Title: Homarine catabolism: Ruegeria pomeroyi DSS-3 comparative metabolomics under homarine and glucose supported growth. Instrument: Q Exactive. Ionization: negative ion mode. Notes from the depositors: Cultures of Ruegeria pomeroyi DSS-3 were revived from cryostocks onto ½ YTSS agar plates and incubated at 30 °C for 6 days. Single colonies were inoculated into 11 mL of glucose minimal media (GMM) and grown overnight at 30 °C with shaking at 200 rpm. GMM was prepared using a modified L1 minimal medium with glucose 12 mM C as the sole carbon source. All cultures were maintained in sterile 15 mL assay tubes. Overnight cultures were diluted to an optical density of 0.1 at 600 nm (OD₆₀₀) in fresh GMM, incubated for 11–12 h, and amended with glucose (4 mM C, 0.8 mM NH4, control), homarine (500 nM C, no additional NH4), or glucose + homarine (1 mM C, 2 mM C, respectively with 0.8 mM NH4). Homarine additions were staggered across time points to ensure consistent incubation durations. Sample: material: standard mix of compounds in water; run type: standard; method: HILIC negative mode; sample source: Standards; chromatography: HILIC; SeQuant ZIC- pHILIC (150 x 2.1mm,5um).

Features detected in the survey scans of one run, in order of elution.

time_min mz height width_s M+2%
4.49 175.0618 2.0e5 7 -
4.49 173.0824 2.0e5 8 -
4.49 111.0553 1.9e5 16 -
4.49 95.0239 1.9e5 16 -
4.49 93.0082 1.8e5 10 -
4.49 162.0664 1.7e5 10 -
4.49 134.0714 1.7e5 5 -
4.49 108.0191 1.7e5 7 -
4.49 90.0086 1.7e5 6 -
4.49 135.0667 1.6e5 11 -
4.49 137.0346 1.6e5 6 -
4.49 121.0396 1.6e5 4 -
4.49 144.0558 1.6e5 19 -
4.49 125.0345 1.5e5 8 -
4.49 116.0243 1.5e5 7 -
4.49 74.0235 1.4e5 18 -
4.49 143.0704 1.2e5 22 -
4.49 98.0349 1.2e5 7 -
4.49 169.0975 1.0e5 71 -
4.49 161.0459 9.8e4 6 -
4.51 187.0607 2.6e5 26 -
4.51 143.1068 1.8e5 98 -
4.51 96.9589 1.4e5 4 -
4.51 129.0910 9.7e4 24 -
4.52 155.9461 1.1e5 19 -
4.54 95.9749 1.2e5 16 -
4.54 281.2487 9.1e4 10 -
4.55 272.8834 1.3e5 9 -
4.57 117.0545 2.2e5 46 -
4.57 141.0005 1.2e5 5 -
4.58 99.0188 1.7e5 30 -
4.60 61.0360 1.4e5 8 -
4.60 173.0824 1.1e5 7 -
4.60 167.0568 9.5e4 10 -
4.62 230.1396 1.2e5 26 -
4.62 104.0307 1.0e5 5 -
4.63 61.1155 1.9e5 43 -
4.65 136.0336 2.5e5 23 -
4.65 199.1698 1.4e5 74 -
4.66 78.9657 1.6e5 109 -
4.69 186.1493 1.2e5 21 -
4.69 107.0240 1.1e5 12 -
4.69 165.0186 1.1e5 10 -
4.71 61.0165 2.7e5 11 -
4.71 123.9425 1.5e5 29 -
4.72 292.8917 1.7e5 14 -
4.72 100.9751 1.3e5 6 -
4.74 100.7606 1.8e5 17 -
4.74 95.0239 1.2e5 5 -
4.75 61.0166 3.5e5 22 -
4.75 226.9018 1.5e5 19 -
4.79 230.1397 1.7e5 9 -
4.79 104.0307 1.5e5 6 -
4.79 61.9981 1.3e5 11 -
4.80 61.0174 3.7e5 10 -
4.80 163.0617 3.2e5 7 -
4.80 93.0334 1.9e5 72 -
4.80 208.9342 1.3e5 20 -
4.82 157.0510 1.8e5 5 -
4.83 89.0232 1.8e5 44 -
4.83 150.0664 1.6e5 15 -
4.85 88.0028 1.8e5 29 -
4.86 131.0353 3.0e5 15 -
4.88 239.1399 1.7e5 23 -
4.88 122.0349 1.4e5 8 -
4.89 95.9749 1.3e5 11 -
4.91 235.1212 2.3e5 15 -
4.91 96.9835 2.1e5 31 -
4.91 199.1699 1.7e5 6 -
4.92 100.7606 2.8e5 13 -
4.92 91.0209 1.5e5 8 -
4.92 123.9444 1.4e5 15 -
4.97 84.0078 1.2e5 10 -
4.98 61.0174 2.7e5 9 -
4.98 77.9684 2.4e5 32 -
4.98 272.8834 1.5e5 19 -
5.02 110.0348 4.1e5 24 -
5.02 134.0349 4.1e5 7 -
5.02 71.0126 4.1e5 17 -
5.02 163.0616 2.9e5 8 -
5.02 136.0505 2.7e5 10 -
5.02 123.0552 2.6e5 8 -
5.02 98.0235 2.5e5 42 -
5.02 96.0556 2.4e5 9 -
5.02 99.0075 2.4e5 54 -
5.02 101.0594 1.9e5 8 -
5.03 61.0007 3.8e5 142 -
5.05 227.2014 1.7e5 14 -
5.08 143.1068 1.5e5 10 -
5.11 135.0433 2.7e5 17 -
5.11 119.0338 2.5e5 45 -
5.12 235.1211 2.1e5 75 -
5.14 93.0334 1.9e5 61 -
5.14 197.0116 1.5e5 36 -
5.15 213.0731 2.4e5 11 -
5.17 197.0423 4.1e5 20 -
5.17 103.0297 3.9e5 42 -
5.19 78.9656 2.0e5 30 -
5.20 226.8967 2.1e5 31 -
5.20 194.9394 1.6e5 7 -
